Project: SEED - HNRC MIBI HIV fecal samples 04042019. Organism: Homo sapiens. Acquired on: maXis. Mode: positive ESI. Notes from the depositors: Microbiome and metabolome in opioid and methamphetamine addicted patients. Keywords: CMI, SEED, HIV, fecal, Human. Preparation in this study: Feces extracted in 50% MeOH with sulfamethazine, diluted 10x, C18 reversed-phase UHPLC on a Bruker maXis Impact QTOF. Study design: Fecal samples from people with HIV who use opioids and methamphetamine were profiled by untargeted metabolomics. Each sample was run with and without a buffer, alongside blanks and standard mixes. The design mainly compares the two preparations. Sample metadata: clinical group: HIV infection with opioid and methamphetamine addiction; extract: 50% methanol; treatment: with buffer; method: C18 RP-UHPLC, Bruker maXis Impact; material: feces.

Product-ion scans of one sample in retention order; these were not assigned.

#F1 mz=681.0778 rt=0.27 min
-----
326.861: 11.77;
324.109: 6.37;
324.045: 19.96;
265.060: 16.05;
184.093: 10.80;
178.088: 18.33;
155.080: 6.14;
125.113: 6.23;
119.104: 100.00;
60.056: 28.52
-----

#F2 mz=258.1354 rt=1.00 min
-----
229.047: 18.42;
133.087: 66.26;
89.059: 100.00;
84.081: 13.65
-----

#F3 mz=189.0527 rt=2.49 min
-----
146.060: 65.87;
132.044: 24.44;
129.052: 8.25;
128.049: 100.00;
118.065: 15.62
-----

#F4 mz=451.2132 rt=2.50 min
-----
451.213: 100.00;
130.062: 5.21;
129.100: 13.64;
110.073: 5.27;
70.066: 5.85
-----

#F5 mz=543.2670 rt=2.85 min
-----
510.193: 12.24;
439.158: 18.54;
403.096: 8.33;
336.204: 21.03;
324.131: 7.18;
280.138: 18.69;
279.134: 100.00;
195.089: 11.56;
110.071: 25.83;
70.066: 12.38
-----

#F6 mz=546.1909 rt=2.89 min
-----
439.158: 7.40;
405.097: 5.72;
404.099: 23.99;
403.097: 100.00;
385.087: 10.61;
336.204: 5.22;
280.137: 4.47;
279.135: 25.07;
126.091: 6.03;
110.072: 10.38
-----

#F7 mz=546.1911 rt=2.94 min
-----
546.192: 2.82;
405.098: 7.42;
404.098: 21.84;
403.097: 100.00;
386.084: 2.77;
385.087: 10.62;
229.154: 5.85;
187.108: 4.64;
129.103: 3.71;
126.092: 3.64
-----

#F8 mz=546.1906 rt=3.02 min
-----
546.188: 2.99;
405.096: 10.60;
404.098: 23.68;
403.096: 100.00;
386.086: 2.78;
385.086: 12.56;
136.075: 4.35;
129.101: 4.36;
126.092: 3.77;
120.081: 2.33
-----

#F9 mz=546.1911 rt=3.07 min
-----
546.189: 2.88;
405.096: 7.03;
404.098: 22.51;
403.096: 100.00;
386.087: 3.30;
385.085: 10.85;
126.092: 6.93
-----

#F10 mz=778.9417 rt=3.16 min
-----
778.941: 100.00;
777.407: 89.01;
678.375: 37.96;
677.873: 49.76;
613.846: 24.69;
564.312: 44.29;
550.312: 23.18;
528.794: 33.28;
313.188: 28.30;
129.102: 24.02
-----

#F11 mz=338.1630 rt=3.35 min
-----
338.162: 58.06;
331.170: 77.98;
305.157: 90.58;
303.138: 100.00;
261.132: 54.20;
259.114: 86.72;
164.071: 65.04;
129.102: 72.71;
120.081: 64.36;
99.045: 45.80
-----

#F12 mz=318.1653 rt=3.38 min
-----
303.047: 18.99;
302.044: 100.00;
278.099: 8.92;
234.072: 8.83;
207.053: 11.75;
189.046: 12.41;
168.006: 15.00;
163.033: 7.25;
120.079: 9.00;
89.061: 13.42
-----

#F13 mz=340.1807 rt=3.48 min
-----
337.671: 41.36;
166.088: 30.76;
136.078: 27.88;
133.085: 71.48;
129.104: 27.25;
110.069: 29.81;
89.061: 100.00
-----

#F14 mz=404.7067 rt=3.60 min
-----
404.706: 100.00;
393.214: 24.36;
391.196: 34.00;
375.205: 20.30;
305.161: 23.16;
133.085: 17.60;
131.032: 17.60;
111.043: 31.29;
110.072: 26.92;
89.063: 19.40
-----

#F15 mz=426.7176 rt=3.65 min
-----
426.716: 100.00;
419.225: 13.35;
393.209: 22.95;
391.192: 20.29;
347.169: 17.59;
331.174: 16.01;
305.153: 14.25;
133.086: 16.91;
99.045: 22.22;
89.060: 12.22
-----

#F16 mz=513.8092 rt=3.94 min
-----
221.140: 14.95;
177.114: 78.03;
166.091: 15.99;
155.101: 10.83;
144.078: 40.82;
134.090: 11.22;
133.087: 100.00;
124.081: 15.91;
102.069: 14.18;
89.061: 85.64
-----

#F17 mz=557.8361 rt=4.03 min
-----
533.286: 9.66;
532.624: 16.49;
221.139: 10.34;
177.114: 57.28;
166.092: 14.95;
144.078: 21.95;
133.088: 100.00;
131.070: 10.61;
124.082: 10.32;
89.061: 56.84
-----

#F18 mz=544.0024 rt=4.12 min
-----
525.303: 65.97;
481.275: 74.76;
437.248: 67.58;
393.220: 54.20;
349.194: 36.52;
305.166: 26.98;
261.138: 20.81;
177.117: 39.53;
133.090: 100.00;
89.062: 84.28
-----

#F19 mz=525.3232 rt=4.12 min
-----
481.275: 18.14;
437.247: 14.33;
177.117: 26.00;
155.074: 9.95;
137.064: 13.72;
133.090: 100.00;
113.064: 11.93;
111.047: 13.82;
89.062: 84.77;
87.047: 25.00
-----

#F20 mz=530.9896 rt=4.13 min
-----
525.302: 48.88;
481.274: 46.95;
437.247: 44.14;
393.220: 30.69;
349.192: 24.71;
177.118: 34.18;
137.064: 17.24;
133.090: 100.00;
89.062: 95.17;
87.046: 32.23
-----

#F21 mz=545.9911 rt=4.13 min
-----
525.303: 74.02;
481.275: 91.60;
437.248: 76.27;
393.221: 50.34;
349.194: 35.55;
305.166: 27.22;
261.138: 25.02;
177.117: 33.37;
133.090: 100.00;
89.062: 85.40
-----

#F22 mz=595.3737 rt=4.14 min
-----
595.373: 63.87;
472.291: 4.39;
471.288: 30.08;
470.285: 100.00;
346.199: 15.04;
345.196: 66.02;
344.188: 2.99;
180.110: 2.69;
166.093: 5.38;
126.097: 2.77
-----

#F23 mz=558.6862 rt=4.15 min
-----
526.313: 18.44;
525.310: 62.84;
481.283: 61.62;
437.254: 53.96;
393.226: 42.09;
349.198: 32.67;
305.170: 24.33;
177.119: 34.62;
133.092: 100.00;
89.064: 81.79
-----

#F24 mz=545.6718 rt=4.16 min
-----
525.310: 42.46;
481.282: 40.50;
437.255: 36.43;
393.226: 21.09;
349.198: 16.11;
305.169: 16.02;
177.120: 30.57;
133.091: 100.00;
89.064: 79.79;
87.048: 20.29
-----

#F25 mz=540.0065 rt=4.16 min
-----
525.310: 10.74;
481.283: 16.16;
437.255: 9.34;
177.120: 25.78;
155.077: 10.65;
137.066: 14.05;
133.091: 100.00;
113.064: 10.97;
89.064: 80.22;
87.048: 17.92
-----

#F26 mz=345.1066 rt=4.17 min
-----
345.106: 70.12;
330.083: 23.05;
329.075: 23.01;
315.059: 100.00;
312.071: 17.44;
311.063: 16.58;
301.079: 38.96;
299.064: 18.68;
287.064: 19.49;
284.076: 42.85
-----

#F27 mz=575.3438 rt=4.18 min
-----
569.329: 56.05;
525.302: 72.22;
481.275: 73.78;
437.248: 60.21;
393.220: 46.12;
349.193: 31.08;
305.166: 25.46;
177.117: 38.28;
133.090: 100.00;
89.062: 83.69
-----

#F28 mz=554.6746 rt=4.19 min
-----
525.301: 12.28;
481.276: 12.39;
437.246: 8.20;
177.117: 27.10;
155.075: 10.25;
137.064: 10.28;
133.089: 100.00;
111.047: 12.66;
89.062: 89.84;
87.047: 20.54
-----

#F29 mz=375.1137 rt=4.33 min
-----
375.113: 20.32;
360.090: 14.81;
347.072: 3.42;
346.070: 19.35;
345.066: 100.00;
330.043: 4.89;
327.055: 8.31;
317.071: 3.11;
299.061: 7.46;
211.028: 4.14
-----

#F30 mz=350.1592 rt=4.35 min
-----
198.061: 30.81;
181.054: 7.62;
180.050: 100.00;
167.092: 6.63;
166.089: 93.36;
154.051: 4.55;
152.055: 40.99;
148.079: 9.08;
126.094: 12.11;
106.066: 4.95
-----

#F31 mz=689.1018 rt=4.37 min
-----
657.378: 16.31;
613.349: 19.57;
569.324: 20.76;
525.297: 22.79;
481.270: 16.44;
437.244: 14.65;
177.115: 34.01;
133.088: 100.00;
89.062: 56.40;
87.046: 14.26
-----

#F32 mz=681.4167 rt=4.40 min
-----
613.349: 35.30;
569.323: 48.58;
525.296: 47.02;
481.269: 38.50;
437.242: 35.11;
393.216: 26.07;
349.187: 21.41;
177.114: 47.80;
133.088: 100.00;
89.061: 68.55
-----

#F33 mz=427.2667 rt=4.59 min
-----
427.267: 100.00;
309.174: 5.32;
308.069: 5.57;
229.119: 6.02;
225.164: 4.81;
221.148: 7.03;
145.101: 6.90;
137.059: 12.54
-----

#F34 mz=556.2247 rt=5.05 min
-----
556.222: 100.00;
511.226: 5.92;
495.201: 32.95;
493.211: 5.57;
451.209: 14.60;
433.192: 7.44;
355.261: 9.25;
313.129: 6.28;
130.074: 6.58;
115.054: 6.50
-----

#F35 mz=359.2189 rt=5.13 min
-----
359.220: 100.00;
119.085: 4.87
-----

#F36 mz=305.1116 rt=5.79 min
-----
303.310: 11.02;
302.304: 2.53;
225.152: 3.85;
223.139: 4.08;
156.926: 2.60;
154.933: 17.10;
136.923: 100.00
-----

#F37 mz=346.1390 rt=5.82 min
-----
344.383: 5.55;
343.379: 15.19;
323.122: 4.43;
305.111: 8.49;
225.153: 4.11;
172.944: 5.51;
154.934: 28.10;
138.920: 4.74;
136.923: 100.00;
120.929: 2.73
-----

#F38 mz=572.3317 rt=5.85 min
-----
522.315: 5.89;
323.122: 5.52;
312.132: 5.80;
311.128: 76.46;
291.143: 7.21;
290.150: 17.76;
289.148: 100.00;
142.941: 27.81;
136.923: 6.57;
120.957: 58.74
-----

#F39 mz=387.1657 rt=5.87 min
-----
341.136: 7.83;
323.121: 10.72;
307.109: 2.71;
306.116: 3.17;
305.112: 26.66;
192.882: 3.20;
172.945: 5.68;
154.934: 26.20;
138.919: 6.24;
136.923: 100.00
-----

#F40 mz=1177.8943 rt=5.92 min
-----
786.602: 7.12;
785.599: 13.11;
767.589: 2.58;
376.297: 4.73;
375.293: 17.36;
359.289: 3.24;
358.286: 25.83;
357.283: 100.00;
339.272: 5.96
-----

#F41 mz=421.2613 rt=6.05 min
-----
421.260: 100.00;
419.248: 6.68;
389.092: 9.11;
321.228: 6.50;
191.110: 3.62;
178.098: 3.48;
175.150: 6.64;
151.076: 13.42;
127.038: 6.87
-----

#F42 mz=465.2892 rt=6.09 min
-----
465.289: 42.46;
463.271: 12.62;
421.232: 8.54;
420.225: 25.54;
419.222: 100.00;
402.214: 7.72;
401.213: 9.47;
300.264: 13.17;
299.261: 42.21;
195.005: 17.41
-----

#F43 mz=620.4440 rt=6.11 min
-----
558.023: 32.79;
540.012: 100.00;
477.995: 39.97;
475.999: 23.91;
455.993: 21.79;
415.976: 15.99;
393.976: 20.36;
177.114: 20.61;
133.088: 43.53;
89.061: 17.29
-----

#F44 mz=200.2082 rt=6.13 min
-----
200.208: 100.00;
130.128: 3.24;
116.111: 4.83;
103.101: 1.70;
102.094: 12.29;
100.080: 1.51;
95.091: 1.73;
88.079: 15.55;
83.086: 1.32;
74.062: 1.99
-----

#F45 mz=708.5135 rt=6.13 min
-----
708.513: 10.71;
691.484: 7.93;
221.146: 12.44;
177.119: 48.71;
175.103: 17.07;
134.094: 8.53;
133.091: 100.00;
131.075: 11.06;
89.063: 46.02;
87.048: 12.26
-----

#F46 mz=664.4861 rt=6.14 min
-----
522.326: 8.21;
321.254: 8.00;
221.147: 11.59;
209.126: 11.10;
177.118: 49.49;
175.104: 13.93;
134.094: 10.00;
133.091: 100.00;
131.075: 10.10;
89.063: 40.62
-----

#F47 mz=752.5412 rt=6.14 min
-----
752.541: 16.91;
669.442: 13.02;
221.147: 13.24;
177.119: 54.79;
175.103: 18.82;
134.095: 8.62;
133.091: 100.00;
131.075: 17.04;
89.063: 46.48;
87.047: 12.40
-----

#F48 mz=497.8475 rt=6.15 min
-----
495.286: 26.68;
481.290: 35.13;
437.262: 39.70;
393.234: 27.27;
349.204: 25.98;
191.118: 26.51;
177.123: 45.00;
147.089: 46.61;
133.094: 100.00;
89.065: 70.75
-----

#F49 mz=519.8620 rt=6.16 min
-----
481.291: 33.47;
437.262: 29.22;
393.233: 22.12;
349.205: 18.35;
191.118: 19.13;
177.123: 42.70;
147.089: 33.11;
144.086: 16.76;
133.094: 100.00;
89.065: 66.80
-----

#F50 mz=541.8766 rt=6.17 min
-----
539.316: 18.21;
525.320: 29.15;
481.291: 31.40;
437.262: 23.19;
393.234: 19.34;
177.123: 46.70;
147.089: 29.61;
144.085: 21.94;
133.094: 100.00;
89.065: 65.28
-----

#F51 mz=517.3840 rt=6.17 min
-----
495.287: 18.29;
481.290: 40.99;
437.261: 28.78;
393.233: 21.72;
349.204: 20.46;
305.175: 15.59;
177.123: 46.95;
147.089: 33.35;
133.094: 100.00;
89.065: 70.26
-----

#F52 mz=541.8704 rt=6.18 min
-----
539.308: 19.13;
525.313: 35.03;
481.286: 29.39;
437.258: 26.00;
393.228: 17.07;
177.120: 50.78;
147.088: 23.28;
144.084: 26.54;
133.092: 100.00;
89.064: 64.45
-----

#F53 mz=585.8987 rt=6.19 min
-----
569.343: 28.88;
525.314: 26.17;
481.285: 16.81;
393.228: 13.50;
221.149: 14.29;
177.121: 51.71;
147.088: 20.47;
144.084: 22.23;
133.092: 100.00;
89.064: 60.30
-----

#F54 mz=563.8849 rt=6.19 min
-----
525.315: 29.64;
481.286: 21.18;
437.257: 16.93;
393.229: 16.96;
294.219: 31.30;
177.121: 52.10;
147.087: 25.63;
144.084: 24.71;
133.093: 100.00;
89.064: 66.50
-----

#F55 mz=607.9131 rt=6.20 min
-----
569.340: 23.79;
525.313: 24.56;
481.287: 16.83;
437.258: 15.98;
316.202: 19.60;
177.121: 55.86;
166.098: 26.15;
144.084: 30.08;
133.092: 100.00;
89.064: 55.27
-----

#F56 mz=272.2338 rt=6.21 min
-----
183.183: 3.02;
123.122: 2.16;
109.106: 11.33;
95.090: 22.35;
91.062: 3.39;
90.059: 100.00;
85.105: 4.37;
81.074: 7.17;
71.089: 5.11;
67.057: 2.97
-----

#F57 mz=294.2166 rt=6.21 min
-----
294.216: 100.00;
285.210: 11.41;
284.202: 14.87;
267.196: 11.86;
266.187: 17.79;
241.161: 5.83;
226.162: 5.24;
223.146: 8.80;
112.042: 30.83;
95.088: 4.84
-----

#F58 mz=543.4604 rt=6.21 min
-----
273.237: 17.85;
272.234: 100.00;
184.186: 2.02;
183.182: 13.26;
109.106: 3.07;
95.090: 3.16;
91.062: 3.19;
90.059: 80.32
-----

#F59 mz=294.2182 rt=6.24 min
-----
294.218: 100.00;
284.204: 2.52;
276.206: 2.82;
267.195: 3.41;
266.191: 5.25;
241.154: 2.03;
223.178: 3.90;
196.122: 2.03;
128.010: 3.22;
112.042: 30.03
-----

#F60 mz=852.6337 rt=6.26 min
-----
757.503: 5.33;
583.415: 6.79;
582.412: 36.60;
581.408: 100.00;
537.417: 5.97;
493.427: 3.90;
399.234: 9.50;
328.194: 14.20;
316.200: 23.50;
310.183: 21.77
-----

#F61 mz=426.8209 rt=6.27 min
-----
328.194: 51.42;
311.186: 14.79;
310.182: 100.00;
302.214: 17.26;
284.201: 63.13;
267.194: 12.89;
266.190: 83.74;
241.158: 17.03;
223.147: 23.21;
90.059: 32.23
-----

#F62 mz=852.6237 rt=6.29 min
-----
758.500: 5.79;
757.494: 14.97;
583.406: 6.94;
582.405: 36.06;
581.401: 100.00;
537.412: 6.40;
399.229: 9.42;
328.190: 14.61;
316.196: 88.28;
310.180: 22.41
-----

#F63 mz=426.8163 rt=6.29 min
-----
328.190: 50.00;
311.183: 17.46;
310.178: 100.00;
302.210: 19.29;
284.199: 63.43;
267.191: 13.68;
266.187: 99.85;
241.156: 15.83;
223.144: 24.99;
90.058: 33.03
-----

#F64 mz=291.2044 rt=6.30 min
-----
285.199: 9.54;
284.200: 55.66;
267.190: 9.74;
266.188: 100.00;
259.168: 8.06;
254.223: 7.04;
241.154: 15.84;
225.162: 6.37;
223.143: 32.93;
112.041: 9.23
-----

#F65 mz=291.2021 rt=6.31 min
-----
284.196: 60.40;
267.189: 9.72;
266.186: 100.00;
264.170: 13.31;
241.153: 20.87;
223.141: 27.15;
217.055: 8.99;
142.994: 9.61;
128.005: 13.39;
82.000: 8.87
-----

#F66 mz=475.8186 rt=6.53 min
-----
451.242: 52.25;
407.216: 38.21;
277.222: 30.03;
233.197: 92.09;
177.119: 41.97;
165.095: 74.27;
147.083: 37.08;
133.090: 97.56;
121.069: 100.00;
89.062: 69.04
-----

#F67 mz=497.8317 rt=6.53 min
-----
451.242: 41.36;
407.215: 43.63;
277.224: 50.88;
233.197: 98.63;
184.080: 60.40;
177.117: 55.86;
165.095: 37.01;
133.090: 100.00;
121.068: 83.74;
89.062: 65.77
-----

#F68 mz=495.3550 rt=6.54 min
-----
493.327: 100.00;
451.243: 21.57;
407.216: 22.38;
277.224: 33.37;
233.197: 51.42;
177.118: 27.76;
165.096: 23.24;
133.089: 56.59;
121.068: 51.03;
89.062: 37.28
-----

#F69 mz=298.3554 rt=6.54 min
-----
298.355: 100.00;
191.123: 0.92;
187.234: 2.27;
186.227: 13.07;
184.213: 1.26;
159.201: 1.47;
158.194: 13.61;
156.179: 1.44;
145.019: 1.00
-----

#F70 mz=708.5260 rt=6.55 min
-----
708.526: 58.35;
691.498: 35.79;
278.235: 20.21;
277.231: 100.00;
233.203: 66.85;
177.122: 43.97;
165.100: 26.17;
133.093: 91.89;
121.071: 18.33;
89.065: 41.48
-----

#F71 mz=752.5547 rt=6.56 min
-----
752.554: 83.15;
736.530: 17.81;
735.527: 37.50;
278.235: 21.06;
277.231: 100.00;
233.203: 66.21;
177.122: 51.12;
165.100: 24.40;
133.093: 99.95;
89.065: 41.26
-----

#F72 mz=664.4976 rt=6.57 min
-----
664.497: 39.67;
647.470: 32.30;
278.235: 20.47;
277.231: 100.00;
233.203: 70.17;
177.122: 41.31;
165.100: 30.96;
133.093: 86.38;
121.071: 21.02;
89.065: 38.77
-----

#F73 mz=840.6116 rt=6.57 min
-----
840.611: 100.00;
823.584: 27.39;
321.260: 15.59;
278.235: 16.80;
277.231: 86.77;
233.203: 55.18;
177.122: 50.39;
165.100: 18.87;
133.093: 99.56;
89.065: 40.06
-----

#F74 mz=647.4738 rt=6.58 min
-----
278.236: 20.65;
277.233: 98.19;
234.207: 18.43;
233.204: 100.00;
177.123: 26.49;
165.101: 31.88;
147.089: 27.98;
133.094: 77.59;
121.072: 34.08;
89.065: 46.19
-----

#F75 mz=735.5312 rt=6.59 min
-----
278.236: 21.73;
277.233: 100.00;
234.207: 15.14;
233.204: 81.98;
177.123: 37.23;
165.101: 25.39;
147.089: 21.35;
133.094: 87.16;
121.072: 20.76;
89.065: 45.41
-----

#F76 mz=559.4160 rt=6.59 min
-----
278.236: 17.32;
277.232: 81.40;
234.207: 18.62;
233.204: 100.00;
177.123: 17.64;
165.101: 38.04;
147.089: 28.59;
133.094: 55.47;
121.072: 45.90;
89.065: 39.84
-----

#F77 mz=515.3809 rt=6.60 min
-----
278.232: 12.81;
277.229: 62.55;
234.204: 18.54;
233.201: 100.00;
177.122: 12.62;
165.099: 41.82;
147.087: 31.01;
133.092: 45.85;
121.070: 63.18;
89.064: 38.23
-----

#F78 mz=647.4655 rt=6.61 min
-----
278.233: 21.31;
277.229: 98.73;
234.204: 18.66;
233.201: 100.00;
177.121: 27.73;
165.098: 32.35;
147.087: 26.39;
133.092: 77.69;
121.070: 33.08;
89.064: 45.29
-----

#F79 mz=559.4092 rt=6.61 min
-----
278.232: 16.50;
277.229: 78.12;
234.204: 18.14;
233.201: 100.00;
177.121: 17.46;
165.099: 37.48;
147.087: 28.83;
133.092: 55.22;
121.070: 46.09;
89.064: 40.09
-----

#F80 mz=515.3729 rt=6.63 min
-----
278.228: 14.16;
277.225: 61.67;
234.200: 17.46;
233.197: 100.00;
177.119: 13.13;
165.096: 42.02;
147.085: 30.25;
133.090: 45.85;
121.068: 66.21;
89.063: 40.82
-----

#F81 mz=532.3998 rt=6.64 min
-----
515.373: 26.86;
403.244: 38.72;
277.225: 100.00;
233.197: 98.34;
177.118: 30.69;
165.096: 60.50;
147.085: 29.15;
133.090: 78.52;
121.068: 54.88;
89.063: 46.12
-----

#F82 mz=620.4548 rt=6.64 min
-----
620.455: 24.23;
603.428: 32.25;
277.225: 100.00;
233.197: 78.47;
177.118: 37.89;
165.096: 35.79;
147.085: 20.29;
133.090: 82.86;
121.068: 25.68;
89.063: 40.87
-----

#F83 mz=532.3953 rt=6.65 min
-----
515.368: 25.10;
403.241: 35.96;
277.222: 94.04;
233.195: 100.00;
177.116: 28.96;
165.095: 56.25;
147.084: 27.54;
133.089: 73.54;
121.067: 53.27;
89.062: 46.73
-----

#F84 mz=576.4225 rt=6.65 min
-----
559.395: 29.32;
447.267: 22.50;
278.226: 21.83;
277.222: 100.00;
233.195: 86.18;
177.116: 33.28;
165.095: 46.00;
133.089: 77.10;
121.067: 34.08;
89.062: 41.58
-----

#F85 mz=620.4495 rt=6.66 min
-----
620.449: 24.02;
603.422: 32.54;
278.226: 20.34;
277.222: 100.00;
233.195: 76.90;
177.116: 38.48;
165.095: 35.74;
133.089: 83.89;
121.067: 26.44;
89.062: 40.45
-----

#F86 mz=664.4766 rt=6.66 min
-----
664.476: 38.82;
647.449: 32.74;
278.225: 20.67;
277.222: 100.00;
233.195: 73.05;
177.116: 41.65;
165.094: 30.59;
133.089: 86.04;
121.067: 20.70;
89.062: 41.80
-----

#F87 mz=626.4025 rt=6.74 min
-----
626.403: 100.00;
624.042: 10.74;
623.038: 44.36;
559.021: 2.00;
541.016: 4.80;
451.229: 1.76;
177.114: 2.56;
133.087: 5.66;
89.061: 2.85
-----

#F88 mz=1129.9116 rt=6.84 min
-----
361.305: 3.51;
360.302: 26.42;
359.299: 100.00;
342.291: 3.61;
341.288: 13.72;
323.277: 4.67;
263.204: 2.80;
249.188: 2.92;
195.141: 3.36;
149.134: 2.89
-----

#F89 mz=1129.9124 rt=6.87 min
-----
361.305: 3.56;
360.302: 25.63;
359.299: 100.00;
342.292: 3.76;
341.288: 14.45;
323.278: 5.13;
263.204: 2.83;
249.188: 3.02;
195.141: 3.26;
149.134: 3.22
-----

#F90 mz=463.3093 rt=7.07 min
-----
463.308: 100.00;
381.301: 1.02;
380.298: 3.42;
345.244: 1.28;
337.168: 2.95;
326.252: 1.51;
312.236: 1.95;
199.096: 0.99;
165.093: 1.13;
156.077: 1.11
-----

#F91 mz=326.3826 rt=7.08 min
-----
326.382: 100.00;
187.227: 4.92;
186.224: 24.19;
185.211: 0.76;
184.211: 2.63;
149.134: 0.92;
135.119: 1.04;
121.101: 0.90;
111.082: 0.82;
109.102: 0.95
-----

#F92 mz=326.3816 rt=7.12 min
-----
326.383: 100.00;
187.226: 3.63;
186.224: 17.31;
83.088: 3.58
-----

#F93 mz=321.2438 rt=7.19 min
-----
321.243: 100.00
-----

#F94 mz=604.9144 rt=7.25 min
-----
563.360: 24.58;
343.230: 16.06;
305.251: 19.85;
221.139: 20.10;
177.114: 64.45;
166.091: 21.96;
144.079: 52.93;
133.087: 100.00;
102.070: 14.98;
89.062: 59.33
-----

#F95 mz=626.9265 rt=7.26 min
-----
625.396: 73.19;
625.043: 18.46;
624.040: 100.00;
623.046: 19.49;
585.377: 28.39;
177.114: 18.96;
166.092: 16.41;
144.080: 15.04;
133.088: 55.08;
89.061: 21.64
-----

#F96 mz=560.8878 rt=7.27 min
-----
541.389: 14.39;
525.296: 12.87;
519.341: 16.52;
221.142: 24.87;
177.113: 53.96;
166.093: 44.90;
144.078: 40.31;
133.088: 100.00;
102.069: 26.66;
89.061: 81.88
-----

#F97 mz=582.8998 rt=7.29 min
-----
581.372: 100.00;
558.022: 16.92;
541.853: 8.89;
541.349: 24.11;
188.106: 9.43;
177.114: 14.92;
146.095: 8.81;
144.078: 11.98;
133.087: 37.40;
89.061: 46.75
-----

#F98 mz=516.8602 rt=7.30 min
-----
333.192: 8.70;
177.113: 48.19;
166.092: 18.41;
144.078: 21.55;
139.113: 14.42;
133.088: 100.00;
107.087: 8.75;
102.068: 15.49;
89.061: 61.18;
87.046: 9.03
-----

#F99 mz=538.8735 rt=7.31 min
-----
537.347: 100.00;
497.277: 8.56;
177.114: 27.64;
175.091: 8.75;
166.091: 10.97;
144.080: 20.47;
133.087: 49.76;
124.082: 8.00;
89.060: 32.57;
81.073: 7.81
-----

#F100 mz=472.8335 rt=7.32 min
-----
289.160: 16.08;
262.925: 15.47;
188.109: 19.75;
177.113: 57.13;
166.092: 16.38;
165.095: 16.08;
146.093: 15.16;
144.080: 32.47;
133.087: 100.00;
89.061: 59.57
-----

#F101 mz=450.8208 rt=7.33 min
-----
449.291: 100.00;
437.242: 12.04;
221.137: 16.19;
217.112: 10.94;
177.114: 32.71;
144.078: 14.55;
134.090: 8.86;
133.086: 58.30;
124.081: 13.02;
89.061: 70.26
-----

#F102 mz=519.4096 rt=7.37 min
-----
519.412: 85.04;
346.281: 49.58;
279.232: 55.85;
177.165: 55.85;
159.117: 52.51;
147.118: 60.02;
139.112: 73.76;
133.087: 46.24;
95.087: 100.00;
89.059: 59.60
-----

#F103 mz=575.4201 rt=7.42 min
-----
575.420: 100.00;
573.362: 1.94;
559.385: 1.22;
449.290: 3.14;
321.250: 1.39;
278.227: 1.35;
277.223: 2.77;
177.115: 3.03;
133.088: 2.25;
89.060: 2.32
-----

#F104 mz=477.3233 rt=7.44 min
-----
477.324: 100.00;
121.101: 3.54
-----

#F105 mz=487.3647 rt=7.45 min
-----
487.365: 100.00;
485.380: 1.64;
233.196: 1.80;
177.112: 1.80;
173.135: 1.58;
130.035: 1.49;
121.064: 1.76;
117.071: 1.38
-----

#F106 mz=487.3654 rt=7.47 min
-----
487.364: 100.00;
485.334: 6.38;
165.093: 3.08;
109.106: 2.25
-----

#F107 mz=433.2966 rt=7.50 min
-----
433.298: 100.00;
321.164: 4.79;
209.122: 3.28;
173.136: 6.56;
151.079: 10.25;
121.102: 3.20
-----

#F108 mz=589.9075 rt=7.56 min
-----
569.321: 13.64;
548.351: 13.24;
283.139: 11.09;
221.140: 20.90;
177.115: 52.20;
175.099: 11.48;
166.092: 22.67;
144.078: 12.37;
133.087: 100.00;
89.061: 51.71
-----

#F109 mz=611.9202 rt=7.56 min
-----
609.410: 38.87;
571.380: 35.21;
570.877: 43.09;
570.375: 42.38;
177.117: 30.13;
166.087: 23.65;
155.099: 31.52;
144.079: 77.05;
133.088: 100.00;
89.060: 64.79
-----

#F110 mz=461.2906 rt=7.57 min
-----
461.292: 100.00;
349.173: 4.01;
299.063: 11.23;
283.047: 5.15;
282.051: 5.96;
281.053: 36.74;
225.045: 13.70;
224.067: 4.16;
223.066: 17.20;
207.036: 19.56
-----

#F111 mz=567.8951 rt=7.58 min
-----
566.351: 12.40;
565.377: 16.63;
525.290: 16.49;
221.144: 14.45;
177.114: 65.33;
144.079: 36.06;
133.087: 100.00;
102.069: 15.34;
89.062: 64.84;
80.057: 18.16
-----

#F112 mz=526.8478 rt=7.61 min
-----
526.847: 100.00;
525.295: 6.17;
524.362: 4.94;
463.250: 3.20;
191.143: 3.67;
177.113: 6.56;
166.090: 7.91;
144.080: 12.97;
133.087: 11.08;
89.062: 7.60
-----

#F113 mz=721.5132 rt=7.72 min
-----
721.513: 100.00;
718.447: 1.63;
535.311: 1.91;
333.285: 2.58;
277.219: 1.88;
194.124: 1.91;
177.113: 1.84;
147.080: 2.01;
133.088: 5.29;
89.061: 2.82
-----

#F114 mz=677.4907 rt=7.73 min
-----
677.487: 100.00;
603.420: 2.03;
333.277: 2.13;
277.219: 2.18;
233.193: 1.85;
194.117: 4.85;
177.116: 4.48;
133.089: 6.32;
89.061: 2.72;
87.046: 1.81
-----

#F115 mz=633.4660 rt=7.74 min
-----
633.462: 100.00;
631.456: 5.99;
559.386: 4.71;
503.325: 3.05;
447.268: 3.27;
277.223: 3.24;
221.157: 2.49;
194.121: 3.19;
133.088: 9.61;
89.063: 2.88
-----

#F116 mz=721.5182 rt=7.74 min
-----
721.514: 100.00;
719.469: 2.65;
133.088: 4.40
-----

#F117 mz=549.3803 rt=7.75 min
-----
549.382: 100.00;
547.416: 4.92;
547.368: 5.39;
546.414: 16.27;
287.199: 4.14;
147.120: 3.47;
133.085: 2.76;
128.956: 3.47
-----

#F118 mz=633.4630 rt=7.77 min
-----
633.463: 100.00;
631.462: 12.37;
631.380: 4.38;
503.327: 2.78;
339.262: 2.75;
194.119: 4.59;
165.128: 2.82;
165.095: 2.62;
133.088: 2.85
-----
